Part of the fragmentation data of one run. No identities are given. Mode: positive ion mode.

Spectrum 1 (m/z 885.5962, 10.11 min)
158.961 = 0.03 | 226.951 = 0.06 | 302.144 = 0.03 | 362.926 = 0.05 | 413.265 = 0.49 | 414.268 = 0.12
415.273 = 0.03 | 429.236 = 0.04 | 430.909 = 0.03 | 492.542 = 0.03 | 494.571 = 0.03 | 495.299 = 1.00
496.303 = 0.25 | 497.308 = 0.06 | 497.567 = 0.03 | 498.244 = 0.05 | 498.326 = 0.07 | 499.337 = 0.04

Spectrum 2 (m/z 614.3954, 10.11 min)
149.025 = 1.00 | 226.949 = 0.84 | 259.010 = 0.52 | 263.060 = 0.82 | 267.049 = 0.48 | 291.088 = 0.49
303.001 = 0.45 | 316.128 = 0.46 | 319.010 = 0.54 | 320.998 = 0.42 | 326.977 = 0.65 | 337.025 = 0.60
344.991 = 0.60 | 372.184 = 0.51 | 429.742 = 0.44 | 457.122 = 0.68 | 459.114 = 0.59 | 569.243 = 0.68

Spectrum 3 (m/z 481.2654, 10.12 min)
94.066 = 0.02 | 173.057 = 0.02 | 187.075 = 0.02 | 189.012 = 0.03 | 199.118 = 0.02 | 253.089 = 0.02
301.138 = 0.04 | 343.167 = 0.03 | 378.173 = 0.02 | 413.268 = 1.00 | 414.270 = 0.33 | 414.337 = 0.02
415.274 = 0.09 | 422.016 = 0.02 | 431.278 = 0.02 | 432.271 = 0.02 | 447.815 = 0.02 | 481.259 = 0.09

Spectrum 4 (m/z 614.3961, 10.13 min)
149.029 = 0.46 | 158.960 = 0.68 | 226.954 = 1.00 | 235.004 = 0.47 | 257.008 = 0.54 | 260.054 = 0.44
263.052 = 0.82 | 266.073 = 0.47 | 301.006 = 0.50 | 316.131 = 0.50 | 317.124 = 0.51 | 319.014 = 0.60
326.972 = 0.52 | 344.994 = 0.64 | 428.246 = 0.79 | 459.104 = 0.69 | 569.237 = 0.66 | 571.224 = 0.44

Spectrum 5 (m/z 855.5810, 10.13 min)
149.030 = 0.12 | 153.093 = 0.12 | 195.066 = 0.11 | 226.951 = 0.16 | 373.095 = 0.14 | 391.285 = 0.15
413.265 = 0.78 | 414.271 = 0.20 | 463.366 = 0.13 | 465.286 = 1.00 | 466.290 = 0.37 | 466.533 = 0.25
467.287 = 0.48 | 468.284 = 0.14 | 470.284 = 0.27 | 471.302 = 0.16 | 574.347 = 0.11 | 851.608 = 0.12

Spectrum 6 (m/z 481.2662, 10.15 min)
158.959 = 0.06 | 189.014 = 0.05 | 208.938 = 0.05 | 228.287 = 0.06 | 256.296 = 0.05 | 256.324 = 0.06
302.152 = 0.05 | 349.312 = 0.06 | 412.333 = 0.05 | 413.117 = 0.07 | 413.267 = 1.00 | 413.817 = 0.05
414.270 = 0.64 | 425.239 = 0.06 | 441.297 = 0.06 | 443.280 = 0.05 | 445.393 = 0.05 | 481.263 = 0.38

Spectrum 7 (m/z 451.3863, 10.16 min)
110.892 = 0.03 | 157.099 = 0.03 | 186.088 = 0.02 | 227.049 = 0.02 | 268.131 = 0.03 | 285.260 = 0.02
297.083 = 0.02 | 301.141 = 0.03 | 331.178 = 0.02 | 385.223 = 0.02 | 409.353 = 0.02 | 411.263 = 0.02
413.266 = 1.00 | 414.271 = 0.16 | 414.813 = 0.03 | 431.274 = 0.03 | 449.288 = 0.03 | 449.369 = 0.07

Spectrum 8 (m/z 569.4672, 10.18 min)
121.102 = 0.38 | 143.057 = 0.49 | 158.961 = 0.38 | 173.080 = 0.37 | 226.952 = 1.00 | 231.141 = 0.43
269.200 = 0.37 | 313.275 = 0.43 | 339.283 = 0.57 | 341.205 = 0.49 | 343.225 = 0.49 | 362.927 = 0.41
363.944 = 0.45 | 432.932 = 0.39 | 503.399 = 0.35 | 543.394 = 0.46 | 567.365 = 0.42 | 567.406 = 0.42

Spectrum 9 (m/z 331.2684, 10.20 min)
128.946 = 0.66 | 177.097 = 1.00 | 197.977 = 0.85 | 208.108 = 0.84 | 219.142 = 0.68 | 239.047 = 0.58
260.080 = 0.71 | 260.864 = 0.68 | 261.130 = 0.58 | 269.033 = 0.58 | 288.083 = 0.79 | 289.151 = 0.68
293.255 = 1.00 | 319.200 = 0.73 | 329.162 = 0.87 | 329.194 = 0.93 | 329.240 = 1.00 | 329.287 = 0.66

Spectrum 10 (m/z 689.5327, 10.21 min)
133.990 = 0.93 | 135.124 = 1.00 | 156.954 = 0.91 | 177.010 = 0.88 | 265.138 = 0.69 | 283.094 = 0.70
331.228 = 0.84 | 344.247 = 0.78 | 347.266 = 0.73 | 370.176 = 0.82 | 402.260 = 0.85 | 413.267 = 0.69
420.893 = 0.73 | 465.281 = 0.69 | 550.354 = 0.69 | 614.546 = 0.72 | 673.417 = 0.69 | 675.442 = 0.70

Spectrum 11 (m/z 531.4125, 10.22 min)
123.045 = 0.48 | 184.891 = 0.43 | 193.126 = 0.44 | 251.162 = 0.58 | 278.892 = 0.43 | 350.209 = 0.48
363.171 = 0.43 | 403.266 = 0.45 | 421.093 = 0.47 | 429.335 = 0.43 | 433.492 = 0.43 | 472.415 = 0.45
485.371 = 0.47 | 499.551 = 0.46 | 529.255 = 0.46 | 529.289 = 0.47 | 529.396 = 0.53 | 529.813 = 1.00

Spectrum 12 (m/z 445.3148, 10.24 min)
108.091 = 0.35 | 123.060 = 0.30 | 137.068 = 0.29 | 147.083 = 0.29 | 148.079 = 0.35 | 176.024 = 0.30
194.866 = 0.32 | 215.062 = 0.32 | 220.933 = 0.30 | 226.953 = 0.32 | 231.232 = 0.31 | 241.159 = 0.33
306.902 = 0.36 | 357.111 = 0.41 | 357.164 = 0.31 | 369.266 = 0.30 | 441.983 = 0.30 | 443.305 = 1.00

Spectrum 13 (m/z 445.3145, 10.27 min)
123.120 = 0.25 | 141.132 = 0.24 | 149.027 = 0.22 | 158.965 = 0.44 | 226.949 = 0.55 | 242.931 = 0.24
243.943 = 0.29 | 279.165 = 0.22 | 306.895 = 0.23 | 401.112 = 0.25 | 413.262 = 0.59 | 428.247 = 0.22
441.301 = 0.27 | 442.275 = 0.24 | 442.302 = 0.45 | 442.358 = 0.24 | 443.308 = 1.00 | 443.344 = 0.58

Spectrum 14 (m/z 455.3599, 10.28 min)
118.972 = 0.06 | 133.070 = 0.07 | 173.083 = 0.07 | 215.272 = 0.07 | 283.101 = 0.06 | 293.256 = 0.06
301.133 = 0.06 | 323.050 = 0.06 | 371.166 = 0.07 | 386.196 = 0.06 | 411.340 = 0.06 | 412.701 = 0.06
413.268 = 1.00 | 414.270 = 0.25 | 415.276 = 0.10 | 419.262 = 0.07 | 452.477 = 0.06 | 453.487 = 0.10

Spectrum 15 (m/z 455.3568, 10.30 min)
123.109 = 0.08 | 189.165 = 0.07 | 226.957 = 0.09 | 228.225 = 0.08 | 229.113 = 0.07 | 286.111 = 0.07
302.052 = 0.08 | 307.323 = 0.07 | 329.099 = 0.07 | 372.175 = 0.08 | 386.184 = 0.07 | 409.357 = 0.08
413.267 = 1.00 | 414.273 = 0.39 | 415.272 = 0.07 | 452.477 = 0.21 | 452.508 = 0.08 | 453.247 = 0.18

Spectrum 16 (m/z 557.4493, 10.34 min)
155.105 = 0.44 | 183.118 = 0.47 | 185.050 = 0.41 | 233.190 = 0.48 | 251.080 = 0.47 | 284.290 = 0.41
374.182 = 0.47 | 388.286 = 0.45 | 421.905 = 0.82 | 436.345 = 0.45 | 490.846 = 0.48 | 531.674 = 0.49
554.383 = 0.47 | 554.857 = 0.64 | 554.890 = 0.42 | 555.138 = 0.51 | 555.323 = 0.70 | 555.405 = 1.00

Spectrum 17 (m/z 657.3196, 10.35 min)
136.128 = 0.23 | 149.136 = 0.27 | 161.095 = 0.23 | 237.088 = 0.24 | 257.111 = 0.23 | 263.163 = 0.23
267.157 = 0.22 | 319.224 = 0.32 | 341.253 = 0.24 | 344.181 = 0.26 | 520.013 = 0.26 | 541.233 = 0.26
545.840 = 0.23 | 585.282 = 0.33 | 643.408 = 0.23 | 653.450 = 0.29 | 654.443 = 0.29 | 655.469 = 1.00

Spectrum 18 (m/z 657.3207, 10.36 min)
122.104 = 0.56 | 180.040 = 0.61 | 226.129 = 0.65 | 226.956 = 0.74 | 233.111 = 0.55 | 249.079 = 0.58
269.154 = 0.58 | 275.162 = 0.56 | 277.127 = 0.59 | 287.129 = 0.59 | 471.114 = 0.59 | 485.344 = 0.82
540.261 = 0.56 | 555.392 = 0.67 | 620.286 = 0.62 | 653.373 = 0.60 | 654.394 = 0.67 | 655.461 = 1.00

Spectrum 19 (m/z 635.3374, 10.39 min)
158.966 = 0.30 | 226.955 = 0.25 | 362.924 = 1.00 | 362.988 = 0.25 | 363.925 = 0.26 | 430.915 = 0.75
445.699 = 0.24 | 459.216 = 0.25 | 461.233 = 0.34 | 533.241 = 0.35 | 535.261 = 0.29 | 561.289 = 0.72
562.288 = 0.65 | 563.296 = 0.41 | 607.296 = 0.25 | 632.463 = 0.27 | 633.408 = 0.30 | 633.450 = 0.40

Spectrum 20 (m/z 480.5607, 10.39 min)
151.112 = 0.38 | 163.181 = 0.15 | 197.124 = 0.16 | 202.085 = 0.18 | 209.047 = 0.16 | 277.919 = 0.15
281.289 = 0.15 | 391.227 = 0.37 | 413.260 = 0.29 | 414.280 = 0.20 | 440.302 = 0.18 | 441.296 = 0.38
450.331 = 0.16 | 477.314 = 0.30 | 477.409 = 1.00 | 478.406 = 0.61 | 478.493 = 0.18 | 478.543 = 0.16

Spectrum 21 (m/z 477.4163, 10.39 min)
107.009 = 0.54 | 125.134 = 0.57 | 151.110 = 0.79 | 243.248 = 0.62 | 270.978 = 0.80 | 271.152 = 0.50
281.279 = 0.52 | 340.217 = 0.50 | 391.226 = 0.73 | 432.304 = 0.75 | 433.304 = 0.50 | 459.281 = 0.65
474.312 = 0.67 | 474.455 = 0.70 | 474.829 = 0.50 | 475.100 = 0.67 | 475.308 = 1.00 | 475.454 = 0.66

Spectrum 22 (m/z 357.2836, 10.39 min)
151.066 = 0.40 | 177.134 = 0.36 | 178.096 = 0.36 | 214.132 = 0.48 | 218.091 = 0.36 | 251.140 = 0.36
252.867 = 0.36 | 274.042 = 0.46 | 290.278 = 0.45 | 291.221 = 0.37 | 311.238 = 0.37 | 320.227 = 0.41
341.304 = 0.47 | 343.188 = 0.41 | 355.179 = 0.35 | 355.213 = 0.76 | 355.242 = 0.26 | 355.276 = 1.00

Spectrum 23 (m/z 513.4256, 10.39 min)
122.100 = 0.58 | 147.116 = 0.67 | 153.060 = 0.65 | 175.159 = 0.51 | 197.135 = 0.55 | 203.107 = 0.59
226.949 = 1.00 | 412.211 = 0.56 | 420.268 = 0.69 | 433.304 = 0.58 | 471.094 = 0.78 | 472.104 = 0.63
473.104 = 0.65 | 474.460 = 0.52 | 510.340 = 0.64 | 510.555 = 0.67 | 510.852 = 0.56 | 511.588 = 0.56

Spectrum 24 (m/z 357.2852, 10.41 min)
97.100 = 0.51 | 150.099 = 0.59 | 156.986 = 0.49 | 157.052 = 0.53 | 187.053 = 0.51 | 196.795 = 0.58
207.082 = 0.62 | 214.091 = 0.58 | 287.192 = 0.48 | 288.903 = 0.54 | 311.284 = 0.71 | 314.185 = 0.56
315.199 = 0.58 | 316.193 = 0.51 | 319.252 = 0.54 | 355.242 = 0.70 | 355.273 = 0.89 | 355.303 = 1.00

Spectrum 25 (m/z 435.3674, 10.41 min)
139.049 = 0.38 | 158.972 = 0.41 | 209.085 = 0.40 | 228.959 = 0.44 | 229.073 = 0.39 | 232.977 = 0.43
280.189 = 0.47 | 299.006 = 0.44 | 314.994 = 0.39 | 348.293 = 0.43 | 371.173 = 0.46 | 407.306 = 0.40
415.241 = 0.40 | 424.746 = 0.41 | 432.326 = 0.48 | 433.209 = 0.56 | 433.378 = 1.00 | 433.420 = 0.40

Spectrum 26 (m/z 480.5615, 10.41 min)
133.077 = 0.14 | 151.112 = 0.27 | 193.128 = 0.14 | 199.213 = 0.14 | 225.071 = 0.15 | 228.267 = 0.17
242.286 = 0.13 | 265.154 = 0.15 | 347.254 = 0.15 | 348.724 = 0.15 | 413.272 = 0.15 | 415.317 = 0.14
433.313 = 0.19 | 441.299 = 0.28 | 446.876 = 0.14 | 477.307 = 0.19 | 477.409 = 0.83 | 478.413 = 1.00

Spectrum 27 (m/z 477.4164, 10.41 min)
95.049 = 0.37 | 109.067 = 0.36 | 110.068 = 0.31 | 133.102 = 0.32 | 151.111 = 1.00 | 170.088 = 0.31
193.156 = 0.29 | 339.161 = 0.35 | 411.981 = 0.30 | 418.276 = 0.31 | 435.174 = 0.31 | 450.369 = 0.31
474.358 = 0.60 | 474.807 = 0.31 | 475.090 = 0.62 | 475.122 = 0.38 | 475.305 = 0.37 | 475.348 = 0.31

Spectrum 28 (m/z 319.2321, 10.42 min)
136.074 = 0.64 | 182.886 = 0.70 | 253.054 = 0.97 | 253.092 = 0.86 | 297.056 = 0.59 | 303.135 = 0.85
317.134 = 0.71 | 317.213 = 1.00 | 317.378 = 0.61

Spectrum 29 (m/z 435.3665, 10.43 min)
167.033 = 0.61 | 184.880 = 0.54 | 226.956 = 0.57 | 231.098 = 0.53 | 239.176 = 0.62 | 240.964 = 0.60
320.872 = 0.62 | 351.009 = 0.57 | 358.281 = 0.53 | 365.308 = 1.00 | 371.154 = 0.87 | 374.356 = 0.62
387.792 = 0.53 | 415.243 = 0.82 | 432.258 = 0.53 | 432.299 = 0.57 | 433.125 = 0.56 | 433.334 = 0.60

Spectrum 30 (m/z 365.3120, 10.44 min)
158.967 = 1.00 | 159.969 = 0.33 | 172.105 = 0.33 | 184.880 = 0.28 | 184.899 = 0.32 | 196.965 = 0.37
226.249 = 0.31 | 226.908 = 0.29 | 226.950 = 0.60 | 228.962 = 0.36 | 294.213 = 0.30 | 301.143 = 0.28
305.147 = 0.27 | 320.879 = 0.27 | 362.683 = 0.40 | 363.163 = 0.58 | 363.276 = 0.75 | 363.309 = 0.41

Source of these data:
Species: Cyanobacteria
MS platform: maXis
Preparation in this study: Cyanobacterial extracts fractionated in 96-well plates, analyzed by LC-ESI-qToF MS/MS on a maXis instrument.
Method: LC-ESI-qToF MS/MS, maXis
Project: Cyanobacteria
